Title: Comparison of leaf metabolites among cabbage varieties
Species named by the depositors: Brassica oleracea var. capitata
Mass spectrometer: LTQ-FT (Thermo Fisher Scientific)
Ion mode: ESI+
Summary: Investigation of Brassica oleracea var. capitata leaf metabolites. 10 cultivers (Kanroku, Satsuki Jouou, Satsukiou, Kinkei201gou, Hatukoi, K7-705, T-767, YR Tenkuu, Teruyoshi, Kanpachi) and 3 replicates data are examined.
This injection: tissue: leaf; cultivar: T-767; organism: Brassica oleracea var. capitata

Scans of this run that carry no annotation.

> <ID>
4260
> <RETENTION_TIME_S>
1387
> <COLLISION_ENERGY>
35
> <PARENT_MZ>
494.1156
177.011 : 9, 208.950 : 6
231.081 : 14, 306.154 : 5
365.074 : 100, 418.995 : 8

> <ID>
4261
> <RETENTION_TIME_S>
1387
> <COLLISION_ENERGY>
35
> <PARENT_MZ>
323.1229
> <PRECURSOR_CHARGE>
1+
281.934 : 6, 304.901 : 4
306.051 : 100

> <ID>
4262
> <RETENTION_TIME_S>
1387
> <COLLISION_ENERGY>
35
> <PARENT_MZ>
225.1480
105.082 : 3, 147.120 : 6
184.007 : 14, 197.119 : 11
207.115 : 100, 208.110 : 32
209.116 : 89, 211.126 : 8

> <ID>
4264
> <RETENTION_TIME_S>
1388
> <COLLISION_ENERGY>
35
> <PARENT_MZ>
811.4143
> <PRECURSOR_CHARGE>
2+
666.232 : 14, 666.986 : 5
680.204 : 54, 680.982 : 14
722.721 : 11, 728.021 : 5
736.741 : 100, 737.386 : 27
788.540 : 19, 793.230 : 5
794.085 : 9, 802.112 : 5
1065.573 : 5, 1066.488 : 6
1164.505 : 12, 1165.510 : 14
1221.628 : 5, 1222.702 : 8

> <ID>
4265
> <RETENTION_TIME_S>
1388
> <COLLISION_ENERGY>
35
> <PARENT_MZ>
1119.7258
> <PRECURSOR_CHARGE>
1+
602.527 : 91, 624.194 : 72
668.370 : 100, 672.375 : 88
781.179 : 31, 988.140 : 37

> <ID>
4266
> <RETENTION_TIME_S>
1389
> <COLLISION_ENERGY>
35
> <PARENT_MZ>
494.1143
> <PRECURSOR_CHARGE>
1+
177.015 : 11, 209.015 : 7
231.099 : 15, 306.153 : 6
365.064 : 100, 419.045 : 13

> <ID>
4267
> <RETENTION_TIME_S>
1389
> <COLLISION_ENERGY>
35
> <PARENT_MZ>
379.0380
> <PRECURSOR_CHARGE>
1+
310.011 : 32, 311.010 : 100

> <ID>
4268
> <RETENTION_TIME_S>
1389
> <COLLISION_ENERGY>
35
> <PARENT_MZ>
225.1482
105.082 : 4, 147.057 : 4
182.876 : 4, 184.059 : 10
197.023 : 9, 207.107 : 85
208.247 : 34, 209.090 : 100
211.078 : 7

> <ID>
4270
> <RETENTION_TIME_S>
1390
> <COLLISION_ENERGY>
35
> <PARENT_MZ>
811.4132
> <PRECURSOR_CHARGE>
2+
666.099 : 12, 679.793 : 25
680.477 : 34, 722.331 : 7
723.105 : 7, 727.752 : 5
736.614 : 100, 737.453 : 22
787.873 : 9, 788.516 : 14
793.201 : 8, 794.109 : 5
801.735 : 5, 1065.519 : 6
1066.509 : 5, 1164.604 : 17
1165.609 : 10, 1222.655 : 5

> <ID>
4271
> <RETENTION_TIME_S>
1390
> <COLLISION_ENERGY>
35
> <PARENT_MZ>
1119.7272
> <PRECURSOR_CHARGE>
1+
523.194 : 45, 767.908 : 9
774.134 : 20, 902.861 : 30
1101.990 : 100

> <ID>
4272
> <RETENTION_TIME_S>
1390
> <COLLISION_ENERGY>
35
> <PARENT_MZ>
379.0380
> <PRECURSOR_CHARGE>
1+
309.957 : 31, 310.978 : 100

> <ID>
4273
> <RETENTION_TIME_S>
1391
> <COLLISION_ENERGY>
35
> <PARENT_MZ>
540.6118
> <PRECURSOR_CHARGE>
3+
194.085 : 7, 280.907 : 9
309.212 : 9, 377.169 : 14
390.350 : 20, 402.281 : 6
441.514 : 9, 484.439 : 14
495.064 : 5, 496.516 : 17
517.813 : 8, 522.823 : 14
531.096 : 10, 610.225 : 8
679.927 : 41, 736.564 : 100

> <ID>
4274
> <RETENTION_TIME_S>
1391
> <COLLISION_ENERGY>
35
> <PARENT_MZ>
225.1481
100.029 : 4, 147.159 : 6
184.090 : 10, 193.136 : 3
197.176 : 7, 207.143 : 76
208.169 : 22, 209.090 : 100
211.079 : 8

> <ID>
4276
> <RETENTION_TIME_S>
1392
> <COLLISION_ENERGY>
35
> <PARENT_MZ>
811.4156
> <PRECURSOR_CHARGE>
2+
666.189 : 11, 680.170 : 56
680.935 : 13, 722.965 : 18
727.714 : 5, 736.261 : 32
737.012 : 100, 788.204 : 21
788.944 : 7, 793.682 : 9
801.809 : 5, 1065.479 : 5
1066.527 : 6, 1164.571 : 12
1165.577 : 15, 1166.572 : 6
1221.616 : 5, 1222.574 : 8

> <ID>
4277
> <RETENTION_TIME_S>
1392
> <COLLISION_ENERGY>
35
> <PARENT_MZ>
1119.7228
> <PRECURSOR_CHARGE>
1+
920.875 : 100, 924.478 : 14
972.300 : 37, 1075.526 : 12
1078.814 : 14, 1096.981 : 30

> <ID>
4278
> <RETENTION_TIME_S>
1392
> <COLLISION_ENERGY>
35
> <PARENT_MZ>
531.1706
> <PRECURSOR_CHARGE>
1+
175.111 : 15, 207.111 : 90
291.191 : 4, 351.114 : 32
369.065 : 100

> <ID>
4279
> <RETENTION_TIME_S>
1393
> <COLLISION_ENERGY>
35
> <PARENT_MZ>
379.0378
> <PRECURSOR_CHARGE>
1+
309.957 : 30, 310.961 : 100

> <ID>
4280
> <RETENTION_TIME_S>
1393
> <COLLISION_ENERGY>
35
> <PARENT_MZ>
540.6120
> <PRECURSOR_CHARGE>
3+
320.291 : 27, 336.285 : 22
360.218 : 16, 380.695 : 27
389.907 : 16, 392.993 : 28
411.169 : 28, 464.074 : 19
483.088 : 24, 496.468 : 20
509.432 : 22, 512.442 : 37
522.276 : 28, 523.262 : 21
614.571 : 100, 680.547 : 16
736.480 : 50, 794.556 : 28

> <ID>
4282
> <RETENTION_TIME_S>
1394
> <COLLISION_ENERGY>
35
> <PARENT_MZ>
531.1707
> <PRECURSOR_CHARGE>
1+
175.134 : 11, 207.087 : 92
350.989 : 31, 369.056 : 100

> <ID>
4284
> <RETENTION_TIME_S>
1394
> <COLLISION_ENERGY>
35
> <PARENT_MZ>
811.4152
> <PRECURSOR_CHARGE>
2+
666.143 : 14, 679.762 : 26
680.550 : 38, 722.370 : 6
723.136 : 8, 727.883 : 6
736.612 : 100, 737.489 : 20
788.133 : 19, 793.175 : 9
794.054 : 5, 802.071 : 5
1065.509 : 5, 1066.425 : 4
1164.548 : 13, 1165.580 : 14
1221.546 : 7, 1222.506 : 6

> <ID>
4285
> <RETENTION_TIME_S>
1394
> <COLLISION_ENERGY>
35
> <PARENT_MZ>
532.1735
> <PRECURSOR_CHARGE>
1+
175.144 : 12, 176.150 : 4
207.063 : 87, 208.087 : 60
351.068 : 15, 352.138 : 33
369.061 : 39, 370.058 : 100

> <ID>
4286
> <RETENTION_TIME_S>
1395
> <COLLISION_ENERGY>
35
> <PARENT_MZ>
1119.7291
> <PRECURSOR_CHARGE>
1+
664.051 : 39, 779.953 : 13
877.359 : 10, 899.254 : 21
983.104 : 32, 1065.114 : 36
1075.327 : 83, 1078.365 : 100

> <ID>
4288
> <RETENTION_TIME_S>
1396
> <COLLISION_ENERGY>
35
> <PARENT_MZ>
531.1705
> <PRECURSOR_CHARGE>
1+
175.061 : 18, 207.106 : 100
291.169 : 3, 351.027 : 35
369.098 : 97

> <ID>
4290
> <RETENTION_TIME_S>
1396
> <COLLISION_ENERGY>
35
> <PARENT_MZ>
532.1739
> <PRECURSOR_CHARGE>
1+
175.027 : 10, 176.122 : 5
207.113 : 88, 208.193 : 53
351.053 : 12, 352.098 : 35
368.992 : 43, 370.073 : 100

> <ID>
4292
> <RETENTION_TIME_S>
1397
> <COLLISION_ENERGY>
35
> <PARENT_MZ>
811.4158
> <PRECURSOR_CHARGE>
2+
666.176 : 14, 679.872 : 25
680.560 : 40, 723.001 : 10
736.652 : 100, 737.496 : 26
788.151 : 17, 788.862 : 7
793.167 : 6, 794.040 : 8
801.916 : 5, 1065.429 : 7
1066.487 : 5, 1164.544 : 15
1165.483 : 12, 1166.537 : 5
1221.573 : 6, 1222.499 : 7

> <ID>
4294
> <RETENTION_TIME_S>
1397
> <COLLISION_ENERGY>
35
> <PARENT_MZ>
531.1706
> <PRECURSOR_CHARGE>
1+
175.113 : 14, 207.093 : 100
351.035 : 34, 369.034 : 96

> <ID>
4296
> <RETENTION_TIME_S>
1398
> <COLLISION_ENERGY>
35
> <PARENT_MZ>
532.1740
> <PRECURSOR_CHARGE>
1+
175.121 : 10, 207.154 : 81
208.144 : 52, 225.163 : 4
351.053 : 15, 352.061 : 31
369.149 : 52, 370.137 : 100

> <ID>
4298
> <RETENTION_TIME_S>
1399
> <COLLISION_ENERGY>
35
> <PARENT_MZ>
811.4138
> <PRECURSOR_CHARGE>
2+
666.178 : 15, 667.000 : 5
679.833 : 20, 680.498 : 44
722.458 : 5, 723.095 : 10
727.713 : 4, 736.659 : 100
737.438 : 39, 788.167 : 16
788.939 : 9, 793.664 : 9
801.698 : 7, 1065.481 : 5
1066.482 : 7, 1164.551 : 14
1165.529 : 19, 1222.476 : 10

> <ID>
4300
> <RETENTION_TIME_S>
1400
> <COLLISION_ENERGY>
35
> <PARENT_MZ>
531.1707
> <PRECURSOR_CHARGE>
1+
175.092 : 17, 207.085 : 98
291.169 : 4, 350.965 : 35
368.394 : 5, 369.056 : 100

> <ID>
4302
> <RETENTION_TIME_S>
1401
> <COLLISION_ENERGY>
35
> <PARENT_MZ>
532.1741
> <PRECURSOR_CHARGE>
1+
174.996 : 7, 176.074 : 5
207.104 : 89, 208.073 : 57
350.968 : 14, 352.120 : 42
369.127 : 54, 370.132 : 100

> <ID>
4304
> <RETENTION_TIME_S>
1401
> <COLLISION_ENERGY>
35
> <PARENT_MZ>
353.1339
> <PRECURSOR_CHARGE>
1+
151.192 : 4, 177.149 : 6
190.840 : 3, 193.179 : 6
207.141 : 11, 209.255 : 28
235.217 : 3, 237.249 : 4
248.106 : 8, 269.043 : 5
282.037 : 3, 308.063 : 74
325.368 : 4, 335.343 : 48
336.178 : 100, 337.159 : 4

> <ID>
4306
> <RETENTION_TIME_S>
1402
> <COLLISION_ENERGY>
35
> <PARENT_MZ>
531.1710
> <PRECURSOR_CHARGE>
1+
175.092 : 18, 207.123 : 100
351.087 : 32, 369.008 : 99

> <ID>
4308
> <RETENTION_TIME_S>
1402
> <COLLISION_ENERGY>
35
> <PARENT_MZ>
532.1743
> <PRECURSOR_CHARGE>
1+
175.087 : 9, 176.074 : 4
207.118 : 86, 208.188 : 57
351.070 : 15, 352.143 : 32
369.054 : 36, 370.130 : 100

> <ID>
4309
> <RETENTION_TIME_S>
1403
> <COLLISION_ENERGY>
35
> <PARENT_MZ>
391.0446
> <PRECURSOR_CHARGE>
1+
130.161 : 100, 149.074 : 19
162.064 : 32, 166.988 : 5
245.204 : 5, 278.901 : 4
310.895 : 75, 374.269 : 12

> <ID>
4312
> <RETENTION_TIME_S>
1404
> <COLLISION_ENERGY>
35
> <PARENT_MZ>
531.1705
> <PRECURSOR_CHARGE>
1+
175.033 : 17, 207.101 : 93
291.135 : 4, 351.108 : 35
369.000 : 100

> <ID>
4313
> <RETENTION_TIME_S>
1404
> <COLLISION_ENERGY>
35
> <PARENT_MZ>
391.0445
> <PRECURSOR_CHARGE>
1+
130.118 : 100, 149.071 : 46
162.062 : 32, 167.062 : 14
245.181 : 5, 279.200 : 3
309.372 : 5, 310.346 : 14
310.956 : 74, 331.947 : 5
338.117 : 4, 373.006 : 4
374.283 : 9

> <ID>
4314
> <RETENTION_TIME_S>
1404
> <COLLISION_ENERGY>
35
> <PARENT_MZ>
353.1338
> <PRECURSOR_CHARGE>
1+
336.077 : 100

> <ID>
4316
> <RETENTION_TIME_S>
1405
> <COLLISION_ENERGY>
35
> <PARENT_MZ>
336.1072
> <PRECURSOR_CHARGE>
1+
160.072 : 100

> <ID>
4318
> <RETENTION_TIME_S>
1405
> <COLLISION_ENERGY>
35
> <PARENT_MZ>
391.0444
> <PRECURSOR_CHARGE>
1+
149.129 : 20, 162.101 : 70
167.113 : 4, 278.825 : 4
310.271 : 24, 310.941 : 100
374.159 : 5

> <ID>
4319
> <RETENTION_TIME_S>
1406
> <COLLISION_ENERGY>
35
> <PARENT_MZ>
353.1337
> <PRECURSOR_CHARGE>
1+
336.061 : 100

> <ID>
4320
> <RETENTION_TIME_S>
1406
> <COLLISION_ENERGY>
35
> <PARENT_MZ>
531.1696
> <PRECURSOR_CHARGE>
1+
175.107 : 16, 207.166 : 97
291.206 : 4, 351.110 : 39
369.000 : 100

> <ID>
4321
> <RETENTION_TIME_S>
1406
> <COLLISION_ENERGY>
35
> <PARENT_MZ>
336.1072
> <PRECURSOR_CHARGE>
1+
160.078 : 100

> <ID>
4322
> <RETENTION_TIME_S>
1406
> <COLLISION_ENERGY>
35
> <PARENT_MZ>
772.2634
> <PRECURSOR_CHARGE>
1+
244.933 : 36, 369.057 : 23
510.266 : 15, 531.091 : 100
554.137 : 65, 559.530 : 57
603.391 : 19, 608.142 : 26
610.447 : 89, 617.887 : 53
621.944 : 60, 673.120 : 92
674.062 : 23, 692.282 : 17
707.382 : 19, 728.482 : 15
737.327 : 35, 754.392 : 23

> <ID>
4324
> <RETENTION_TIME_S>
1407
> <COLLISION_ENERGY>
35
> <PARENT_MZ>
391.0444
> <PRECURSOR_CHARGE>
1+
130.173 : 100, 149.151 : 12
162.152 : 36, 167.052 : 4
310.282 : 13, 310.969 : 61
373.216 : 6

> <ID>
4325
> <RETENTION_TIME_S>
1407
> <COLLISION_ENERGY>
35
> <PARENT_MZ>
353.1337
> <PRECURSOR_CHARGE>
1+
129.108 : 23, 147.129 : 5
307.996 : 4, 335.350 : 16
336.098 : 100

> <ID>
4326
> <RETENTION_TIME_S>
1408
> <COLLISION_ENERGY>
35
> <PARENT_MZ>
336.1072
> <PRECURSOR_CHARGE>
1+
160.059 : 100

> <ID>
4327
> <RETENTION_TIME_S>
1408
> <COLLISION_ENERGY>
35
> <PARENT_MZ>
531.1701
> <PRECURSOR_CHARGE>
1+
175.092 : 13, 207.105 : 89
291.159 : 4, 351.149 : 42
369.050 : 100

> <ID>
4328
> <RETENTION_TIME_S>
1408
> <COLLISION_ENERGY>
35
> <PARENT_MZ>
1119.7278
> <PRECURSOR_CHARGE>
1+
531.174 : 8, 794.425 : 12
820.229 : 19, 945.025 : 6
947.874 : 3, 956.829 : 10
957.574 : 18, 1098.528 : 100

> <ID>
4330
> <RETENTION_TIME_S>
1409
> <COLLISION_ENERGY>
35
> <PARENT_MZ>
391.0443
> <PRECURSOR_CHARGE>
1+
130.109 : 100, 149.153 : 21
162.094 : 46, 167.009 : 5
278.881 : 4, 308.026 : 4
310.303 : 10, 310.913 : 70
373.110 : 4

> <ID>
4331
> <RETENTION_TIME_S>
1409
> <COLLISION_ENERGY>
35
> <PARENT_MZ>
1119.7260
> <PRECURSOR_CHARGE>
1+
500.133 : 85, 613.917 : 25
668.117 : 69, 852.122 : 21
972.633 : 78, 1055.762 : 100
1061.241 : 55

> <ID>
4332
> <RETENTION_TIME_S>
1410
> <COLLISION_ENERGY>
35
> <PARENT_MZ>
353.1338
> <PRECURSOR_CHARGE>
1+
129.055 : 87, 147.110 : 18
163.087 : 8, 189.065 : 4
257.181 : 3, 279.090 : 4
289.105 : 5, 293.161 : 8
307.166 : 11, 308.070 : 71
309.144 : 5, 334.180 : 10
335.238 : 76, 336.082 : 100
337.117 : 8, 338.121 : 6

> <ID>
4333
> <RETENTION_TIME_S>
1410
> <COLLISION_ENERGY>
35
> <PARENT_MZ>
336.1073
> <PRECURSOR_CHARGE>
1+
160.072 : 100

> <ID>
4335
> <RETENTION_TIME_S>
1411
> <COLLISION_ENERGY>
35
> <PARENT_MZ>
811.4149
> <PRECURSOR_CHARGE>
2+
665.845 : 7, 666.500 : 11
680.138 : 61, 680.976 : 18
722.699 : 20, 727.934 : 7
736.313 : 54, 737.009 : 100
737.909 : 7, 788.188 : 23
789.127 : 6, 793.222 : 6
794.034 : 9, 1065.536 : 8
1066.501 : 7, 1164.604 : 16
1165.595 : 14, 1222.594 : 9

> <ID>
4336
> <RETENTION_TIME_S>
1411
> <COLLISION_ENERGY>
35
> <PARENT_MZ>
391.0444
130.095 : 100, 149.089 : 48
162.169 : 38, 166.903 : 7
199.152 : 3, 231.028 : 7
278.909 : 6, 305.153 : 5
309.105 : 4, 310.780 : 70
373.152 : 13, 375.193 : 6

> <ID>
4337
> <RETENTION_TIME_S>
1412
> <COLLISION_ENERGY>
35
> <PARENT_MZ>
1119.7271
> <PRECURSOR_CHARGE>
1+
876.929 : 44, 877.630 : 41
909.429 : 100, 962.680 : 51
1075.780 : 82

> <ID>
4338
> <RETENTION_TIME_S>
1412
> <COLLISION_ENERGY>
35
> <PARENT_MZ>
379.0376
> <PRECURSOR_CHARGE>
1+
309.963 : 32, 310.976 : 100

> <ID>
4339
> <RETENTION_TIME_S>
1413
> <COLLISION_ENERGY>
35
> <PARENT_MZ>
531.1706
175.085 : 11, 207.089 : 100
291.290 : 3, 351.039 : 37
369.014 : 100

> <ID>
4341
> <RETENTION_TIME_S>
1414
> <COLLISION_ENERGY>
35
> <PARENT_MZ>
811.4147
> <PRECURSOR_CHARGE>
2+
665.780 : 6, 666.564 : 13
680.113 : 47, 680.872 : 14
722.659 : 17, 723.492 : 5
736.708 : 100, 737.552 : 19
788.193 : 21, 793.647 : 8
801.587 : 6, 994.445 : 5
1065.488 : 7, 1066.452 : 6
1164.544 : 12, 1165.639 : 13
1221.609 : 6, 1222.625 : 6

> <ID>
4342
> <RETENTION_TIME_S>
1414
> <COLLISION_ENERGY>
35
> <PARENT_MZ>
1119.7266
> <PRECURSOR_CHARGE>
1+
722.311 : 9, 756.942 : 100
921.589 : 15, 939.338 : 52
955.370 : 27, 957.219 : 87
962.466 : 56, 1074.205 : 31
1077.430 : 32, 1101.425 : 21

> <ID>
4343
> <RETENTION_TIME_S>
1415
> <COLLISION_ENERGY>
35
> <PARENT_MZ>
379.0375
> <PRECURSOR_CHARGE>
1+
309.950 : 34, 310.960 : 100

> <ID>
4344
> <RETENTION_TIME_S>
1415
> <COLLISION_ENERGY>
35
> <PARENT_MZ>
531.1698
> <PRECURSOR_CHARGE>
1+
175.116 : 18, 207.159 : 100
351.146 : 40, 369.110 : 96

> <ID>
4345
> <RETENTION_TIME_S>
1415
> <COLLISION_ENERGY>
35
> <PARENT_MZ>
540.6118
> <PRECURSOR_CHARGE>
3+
207.111 : 29, 327.242 : 25
355.225 : 31, 359.287 : 20
394.701 : 38, 396.130 : 26
448.476 : 22, 452.991 : 100
471.818 : 27, 491.392 : 16
492.386 : 66, 519.485 : 55
522.301 : 94, 526.272 : 14
581.258 : 24, 584.216 : 27
609.677 : 19, 736.169 : 36

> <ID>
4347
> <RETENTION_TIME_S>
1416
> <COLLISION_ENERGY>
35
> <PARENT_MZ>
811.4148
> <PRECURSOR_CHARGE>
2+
666.159 : 12, 666.893 : 3
680.076 : 46, 681.014 : 11
722.648 : 14, 736.673 : 100
737.491 : 27, 788.231 : 21
789.060 : 4, 793.213 : 8
793.958 : 5, 801.692 : 6
1065.463 : 6, 1066.549 : 6
1164.569 : 12, 1165.571 : 14
1221.592 : 5, 1222.597 : 6

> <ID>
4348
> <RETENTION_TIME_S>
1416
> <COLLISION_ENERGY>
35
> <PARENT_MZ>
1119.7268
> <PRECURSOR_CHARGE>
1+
689.002 : 68, 692.430 : 34
810.940 : 100, 963.743 : 35
1091.918 : 46, 1101.201 : 32

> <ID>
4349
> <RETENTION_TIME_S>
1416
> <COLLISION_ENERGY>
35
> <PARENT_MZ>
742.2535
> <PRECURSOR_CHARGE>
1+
230.107 : 66, 339.138 : 54
380.865 : 29, 448.370 : 59
449.434 : 43, 500.897 : 100
580.127 : 27, 606.372 : 39
625.060 : 20, 646.107 : 71
669.103 : 40, 682.373 : 28
683.528 : 81, 692.930 : 67
697.694 : 33, 713.474 : 56
723.659 : 39, 724.838 : 37

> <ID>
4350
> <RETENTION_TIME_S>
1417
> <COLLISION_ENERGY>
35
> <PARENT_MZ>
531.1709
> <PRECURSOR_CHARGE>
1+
175.041 : 9, 207.093 : 92
351.068 : 32, 369.071 : 100

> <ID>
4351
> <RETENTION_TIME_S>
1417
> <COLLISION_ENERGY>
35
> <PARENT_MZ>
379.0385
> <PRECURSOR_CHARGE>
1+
309.974 : 31, 311.026 : 100

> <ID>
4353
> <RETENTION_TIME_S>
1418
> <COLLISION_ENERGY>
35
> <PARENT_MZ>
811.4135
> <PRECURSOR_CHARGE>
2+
666.119 : 14, 679.909 : 26
680.534 : 27, 722.622 : 13
736.642 : 100, 737.438 : 23
788.211 : 19, 789.055 : 5
793.116 : 4, 793.954 : 7
801.745 : 6, 1065.516 : 6
1066.453 : 5, 1164.544 : 13
1165.520 : 12, 1166.478 : 4
1221.563 : 6, 1222.553 : 5

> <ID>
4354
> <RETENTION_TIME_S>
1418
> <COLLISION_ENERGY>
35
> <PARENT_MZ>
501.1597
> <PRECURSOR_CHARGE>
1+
145.128 : 6, 177.122 : 100
321.056 : 31, 339.039 : 98

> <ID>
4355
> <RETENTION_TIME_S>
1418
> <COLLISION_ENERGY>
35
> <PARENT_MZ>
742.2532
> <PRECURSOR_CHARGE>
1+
339.130 : 38, 380.060 : 17
500.537 : 28, 501.154 : 98
518.890 : 28, 566.556 : 19
577.228 : 20, 578.327 : 30
579.350 : 40, 592.588 : 13
607.389 : 20, 623.150 : 13
625.294 : 17, 655.276 : 69
683.483 : 29, 693.660 : 35
706.820 : 27, 723.887 : 100

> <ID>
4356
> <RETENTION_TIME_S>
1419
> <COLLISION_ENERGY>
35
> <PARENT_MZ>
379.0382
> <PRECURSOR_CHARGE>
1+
310.004 : 30, 310.998 : 100

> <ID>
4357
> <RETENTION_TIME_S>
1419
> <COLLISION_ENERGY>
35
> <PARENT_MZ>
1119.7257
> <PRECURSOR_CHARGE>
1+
480.469 : 90, 625.293 : 49
784.305 : 80, 785.768 : 47
935.797 : 21, 957.412 : 48
1043.702 : 98, 1084.559 : 100
1101.033 : 78

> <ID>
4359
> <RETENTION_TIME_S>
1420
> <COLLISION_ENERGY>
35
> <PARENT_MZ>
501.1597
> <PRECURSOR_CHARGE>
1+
145.148 : 6, 177.122 : 100
321.088 : 30, 339.114 : 95

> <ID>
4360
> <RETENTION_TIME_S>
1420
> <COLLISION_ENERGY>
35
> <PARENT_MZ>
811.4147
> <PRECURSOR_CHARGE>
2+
666.172 : 16, 679.805 : 23
680.529 : 58, 722.660 : 16
723.515 : 6, 736.323 : 49
737.053 : 100, 788.019 : 11
788.722 : 17, 793.309 : 7
794.152 : 7, 802.052 : 7
1065.553 : 8, 1066.646 : 8
1164.499 : 17, 1165.628 : 18
1221.507 : 6, 1222.583 : 10
